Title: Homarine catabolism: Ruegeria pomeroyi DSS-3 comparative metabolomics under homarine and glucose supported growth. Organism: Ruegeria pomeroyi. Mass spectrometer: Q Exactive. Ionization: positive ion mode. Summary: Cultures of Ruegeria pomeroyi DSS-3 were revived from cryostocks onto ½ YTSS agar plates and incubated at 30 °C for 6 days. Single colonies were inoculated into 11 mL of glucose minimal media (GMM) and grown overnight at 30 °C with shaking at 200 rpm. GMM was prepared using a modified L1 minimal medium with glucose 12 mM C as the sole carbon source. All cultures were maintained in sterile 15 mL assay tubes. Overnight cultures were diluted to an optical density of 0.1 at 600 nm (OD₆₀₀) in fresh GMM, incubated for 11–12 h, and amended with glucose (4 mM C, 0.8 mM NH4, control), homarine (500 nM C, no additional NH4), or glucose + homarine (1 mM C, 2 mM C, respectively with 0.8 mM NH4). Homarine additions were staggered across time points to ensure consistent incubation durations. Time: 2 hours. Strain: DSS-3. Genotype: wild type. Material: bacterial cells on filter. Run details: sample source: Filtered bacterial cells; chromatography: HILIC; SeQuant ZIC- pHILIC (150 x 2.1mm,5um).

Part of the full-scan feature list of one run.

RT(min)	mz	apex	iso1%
16.94	218.1500	2.1e5	9
16.97	104.1074	5.9e5	-
17.18	118.0654	4.4e5	-
17.50	94.0657	3.4e5	8
17.57	118.0655	4.3e5	-
17.68	157.0739	5.3e5	-
18.05	60.0645	9.2e5	-
18.05	156.9907	6.7e5	-
18.05	87.0923	5.0e5	-
18.05	101.0714	3.7e5	-
18.05	154.9903	3.3e5	-
18.05	60.0582	2.8e5	-
18.05	75.0560	2.2e5	-
18.05	73.0767	1.8e5	-
18.10	118.0654	5.1e5	-
18.50	118.0654	4.6e5	-
18.55	118.0654	4.6e5	-
18.64	60.0582	2.3e5	-
18.86	118.0654	4.6e5	-
18.95	118.0654	4.6e5	-
18.97	92.0374	1.9e5	-
19.10	118.0654	4.5e5	-
19.43	118.0654	4.8e5	-
19.44	92.0374	1.7e5	-
19.49	92.0374	1.9e5	-
19.59	147.1128	2.7e5	-
19.64	60.0582	2.2e5	-
19.75	118.0654	4.6e5	-
19.87	60.0582	2.1e5	-
19.96	118.0654	4.8e5	-
20.08	118.0654	4.8e5	-
20.19	118.0654	4.8e5	-
20.22	60.0582	1.9e5	-
20.33	118.0654	5.1e5	-
20.40	60.0582	2.4e5	-
20.54	175.1190	2.6e6	7
20.62	185.1273	6.6e6	-
20.62	184.1240	2.9e5	-
20.63	60.0582	2.4e5	-
20.76	118.0654	5.1e5	-
20.95	118.0654	4.9e5	-
20.98	60.0582	2.1e5	-
21.10	118.0654	5.3e5	-
21.13	60.0582	2.1e5	10
21.37	118.0654	4.9e5	-
21.45	118.0654	5.0e5	-
21.45	62.0608	2.3e5	-
21.85	118.0654	5.5e5	-
21.90	123.0554	2.1e5	-
21.93	118.0654	5.5e5	-
21.93	60.0582	2.1e5	-
22.02	118.0654	5.5e5	-
22.12	60.0582	2.0e5	-
22.20	123.0555	3.2e5	8
22.29	118.0654	5.2e5	-
22.29	255.0975	3.7e5	-
22.42	118.0654	5.2e5	-
22.44	60.0582	2.0e5	-
22.65	60.0582	2.1e5	-
22.84	118.0654	5.5e5	-
23.03	60.0582	2.0e5	-
23.11	118.0654	6.6e5	-
23.15	62.0608	2.0e5	-
23.18	139.0179	1.5e6	-
23.18	164.0669	9.4e5	4
23.18	137.9839	2.2e5	-
23.28	95.0496	1.7e5	-
23.32	123.0405	9.2e5	-
23.45	143.0396	3.7e5	-
23.50	74.0607	6.5e5	-
23.50	87.0559	1.7e5	-
23.51	118.0654	6.9e5	-
23.75	118.0654	7.3e5	-
23.77	180.0444	8.2e5	-
23.82	118.0654	7.5e5	-
23.88	97.0765	1.8e5	-
23.94	118.0654	8.0e5	-
24.13	113.0712	2.8e5	-
24.19	141.0509	4.5e5	-
24.21	97.0765	2.9e5	-
24.29	99.0557	3.4e5	-
24.33	97.9918	9.3e5	-
24.38	97.0765	3.2e5	-
24.38	139.0978	2.1e5	-
24.41	88.0762	3.2e5	-
24.58	76.0400	4.9e5	-
24.62	118.0654	9.5e5	-
24.65	74.0971	6.2e5	-
24.70	118.0654	8.7e5	-
24.79	116.0821	3.3e5	-
24.81	91.0507	3.9e5	-
24.84	118.0654	1.0e6	-
24.85	157.0285	3.5e5	-
24.88	118.0654	1.1e6	-
24.91	95.0496	8.4e5	-
24.95	97.9918	8.8e5	-
24.95	116.0022	2.8e5	-
